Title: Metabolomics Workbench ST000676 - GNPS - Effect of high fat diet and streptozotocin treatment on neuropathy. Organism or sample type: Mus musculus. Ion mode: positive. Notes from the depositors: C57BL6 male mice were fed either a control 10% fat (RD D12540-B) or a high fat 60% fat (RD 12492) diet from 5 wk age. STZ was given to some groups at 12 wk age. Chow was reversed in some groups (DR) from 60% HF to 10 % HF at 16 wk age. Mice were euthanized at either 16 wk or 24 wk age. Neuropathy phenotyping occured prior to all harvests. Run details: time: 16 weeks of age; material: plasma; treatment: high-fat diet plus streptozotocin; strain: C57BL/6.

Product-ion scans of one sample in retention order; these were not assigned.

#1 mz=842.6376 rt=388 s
m/z 184.0730: 11, m/z 659.4991: 3, m/z 783.4872: 3, m/z 784.5839: 100

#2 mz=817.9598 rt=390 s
m/z 184.0727: 100, m/z 185.0751: 10, m/z 635.4971: 6, m/z 758.5117: 3, m/z 758.5681: 6, m/z 759.5721: 93, m/z 784.5782: 23, m/z 806.5660: 5, m/z 808.5840: 59, m/z 809.5878: 42, m/z 810.5977: 34

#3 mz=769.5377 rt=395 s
m/z 184.0725: 81, m/z 185.0752: 16, m/z 579.5300: 12, m/z 580.5367: 100, m/z 752.5466: 11, m/z 767.1351: 4

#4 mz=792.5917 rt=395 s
m/z 184.0729: 20, m/z 651.5322: 3, m/z 733.5024: 1, m/z 734.5687: 41, m/z 790.0627: 1, m/z 792.5892: 100

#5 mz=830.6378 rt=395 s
m/z 184.0721: 10, m/z 647.4951: 3, m/z 771.4916: 3, m/z 772.5837: 100

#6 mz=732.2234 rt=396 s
m/z 124.9997: 2, m/z 184.0727: 100, m/z 185.0762: 14, m/z 714.6017: 5, m/z 730.2783: 2

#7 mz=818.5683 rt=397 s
m/z 184.0730: 85, m/z 635.5058: 3, m/z 759.4926: 3, m/z 760.5858: 100, m/z 815.9960: 5

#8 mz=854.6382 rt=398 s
m/z 184.0722: 11, m/z 671.5137: 1, m/z 767.5748: 1, m/z 795.4798: 1, m/z 795.6021: 1, m/z 796.5870: 100, m/z 854.6307: 58

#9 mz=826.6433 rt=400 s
m/z 184.0727: 12, m/z 760.5841: 2, m/z 766.5961: 5, m/z 768.5896: 100

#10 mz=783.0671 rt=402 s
m/z 146.9810: 16, m/z 184.0731: 70, m/z 185.0751: 3, m/z 467.2591: 3, m/z 577.5200: 19, m/z 578.5209: 19, m/z 599.5007: 57, m/z 600.5038: 60, m/z 723.4941: 68, m/z 724.4964: 100, m/z 760.5763: 2, m/z 781.0707: 5, m/z 783.0681: 18

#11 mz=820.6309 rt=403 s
m/z 184.0731: 16, m/z 185.0766: 1, m/z 761.5866: 3, m/z 762.5917: 17, m/z 782.5708: 1, m/z 783.5762: 1, m/z 820.6213: 100

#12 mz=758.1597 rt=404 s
m/z 125.0007: 2, m/z 184.0733: 100, m/z 185.0755: 7, m/z 740.6102: 3, m/z 756.1585: 2

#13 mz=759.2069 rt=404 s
m/z 124.9987: 2, m/z 184.0730: 100, m/z 185.0758: 17, m/z 186.0781: 2, m/z 757.1600: 2

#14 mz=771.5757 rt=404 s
m/z 184.0732: 100, m/z 185.0762: 16, m/z 599.5048: 5, m/z 723.4961: 8, m/z 760.5825: 59, m/z 761.5897: 9, m/z 769.1525: 3

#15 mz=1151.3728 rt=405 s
m/z 184.0719: 14, m/z 506.3698: 4, m/z 599.4998: 1, m/z 651.5484: 29, m/z 723.4991: 5, m/z 760.5602: 25, m/z 760.5869: 95, m/z 761.5563: 3, m/z 761.5913: 46, m/z 782.5543: 79, m/z 782.5863: 64, m/z 783.5608: 19, m/z 783.5881: 3, m/z 834.5982: 100

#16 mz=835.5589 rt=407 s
m/z 86.0974: 4, m/z 124.9996: 9, m/z 184.0722: 100, m/z 184.9608: 6, m/z 185.0747: 37, m/z 524.3698: 4, m/z 525.3751: 4, m/z 652.5341: 3, m/z 832.9416: 27

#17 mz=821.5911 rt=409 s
m/z 184.0725: 44, m/z 185.0762: 5, m/z 627.5292: 2, m/z 649.5156: 13, m/z 650.5191: 2, m/z 652.5382: 4, m/z 773.5121: 15, m/z 774.5002: 2, m/z 786.5941: 4, m/z 808.5807: 4, m/z 809.5871: 3, m/z 810.6007: 100, m/z 811.6030: 17, m/z 812.6094: 3, m/z 813.6021: 2

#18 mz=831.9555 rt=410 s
m/z 146.9813: 3, m/z 184.0722: 34, m/z 185.0757: 3, m/z 341.3048: 1, m/z 469.2677: 1, m/z 489.2424: 2, m/z 506.3559: 1, m/z 627.5342: 8, m/z 649.5142: 85, m/z 773.5051: 100, m/z 786.6037: 8, m/z 810.6012: 52, m/z 811.6030: 58, m/z 812.6031: 14, m/z 829.9111: 1, m/z 829.9431: 1

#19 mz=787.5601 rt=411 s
m/z 86.0979: 4, m/z 125.0004: 10, m/z 184.0732: 100, m/z 184.8570: 5, m/z 184.9622: 6, m/z 185.0755: 39, m/z 524.3717: 4, m/z 525.3769: 6, m/z 604.5365: 4, m/z 785.0953: 24

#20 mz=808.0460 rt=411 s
m/z 146.9821: 2, m/z 184.0731: 35, m/z 185.0763: 4, m/z 603.5353: 6, m/z 625.5169: 23, m/z 749.5092: 34, m/z 786.6001: 70, m/z 787.6033: 100, m/z 788.6056: 42, m/z 789.5916: 1, m/z 789.6172: 1

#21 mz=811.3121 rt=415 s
m/z 86.0974: 2, m/z 124.9996: 6, m/z 184.0724: 100, m/z 185.0752: 35, m/z 524.3706: 2, m/z 525.3720: 3, m/z 809.0151: 12

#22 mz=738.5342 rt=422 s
m/z 157.0949: 1, m/z 203.1808: 1, m/z 269.2287: 1, m/z 280.3025: 1, m/z 293.2798: 2, m/z 361.2752: 28, m/z 378.2773: 15, m/z 452.3188: 2, m/z 484.2810: 2, m/z 580.5364: 1, m/z 597.5201: 9, m/z 720.5064: 1, m/z 721.5250: 1, m/z 738.5432: 100

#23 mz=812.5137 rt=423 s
m/z 86.0975: 4, m/z 124.9998: 8, m/z 184.0730: 100, m/z 184.8563: 3, m/z 184.9622: 6, m/z 185.1686: 4, m/z 524.3718: 9, m/z 528.3478: 4, m/z 629.5527: 3, m/z 810.0282: 27

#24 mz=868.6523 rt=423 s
m/z 184.0725: 10, m/z 808.5829: 1, m/z 810.6022: 100, m/z 812.6143: 15, m/z 834.6051: 1, m/z 868.6555: 44

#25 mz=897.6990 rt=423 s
m/z 86.0991: 1, m/z 184.0711: 8, m/z 465.2519: 1, m/z 528.3353: 1, m/z 568.3359: 1, m/z 785.5364: 1, m/z 796.5946: 2, m/z 796.6509: 1, m/z 797.6220: 2, m/z 808.5733: 1, m/z 810.6005: 24, m/z 810.6498: 1, m/z 812.6291: 4, m/z 813.6025: 2, m/z 813.6236: 2, m/z 814.6154: 16, m/z 814.6832: 1, m/z 826.6175: 1, m/z 834.5764: 1, m/z 834.6097: 1, m/z 835.6049: 2, m/z 838.6420: 3, m/z 839.5930: 1, m/z 839.6140: 4, m/z 839.6405: 12, m/z 839.6776: 2, m/z 894.7613: 1, m/z 897.6910: 100

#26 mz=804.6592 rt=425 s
m/z 184.0725: 13, m/z 635.5450: 1, m/z 746.6058: 100, m/z 774.5958: 1, m/z 796.5829: 1

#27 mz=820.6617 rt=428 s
m/z 184.0730: 48, m/z 762.6025: 100, m/z 812.6166: 2, m/z 818.0037: 3

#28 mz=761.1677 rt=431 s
m/z 124.9996: 2, m/z 184.0724: 100, m/z 185.0758: 24, m/z 186.0773: 6, m/z 743.6441: 2, m/z 759.2133: 2

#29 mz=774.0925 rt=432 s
m/z 86.0975: 2, m/z 125.0005: 2, m/z 146.9811: 2, m/z 184.0719: 100, m/z 185.0764: 14, m/z 186.0748: 2, m/z 264.2667: 1, m/z 576.5625: 1, m/z 580.5294: 5, m/z 594.5768: 16, m/z 601.4969: 2, m/z 601.5240: 7, m/z 602.5114: 2, m/z 612.5918: 38, m/z 633.5641: 5, m/z 716.5862: 2, m/z 716.6092: 8, m/z 725.5063: 15, m/z 726.5098: 8, m/z 726.5419: 2, m/z 756.6339: 4, m/z 762.6007: 89, m/z 762.6667: 2, m/z 763.6011: 93, m/z 764.5939: 2, m/z 764.6160: 3, m/z 772.1637: 2, m/z 774.0934: 30

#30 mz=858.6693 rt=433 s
m/z 184.0728: 7, m/z 675.5306: 2, m/z 799.5189: 3, m/z 800.6156: 100, m/z 858.6665: 27
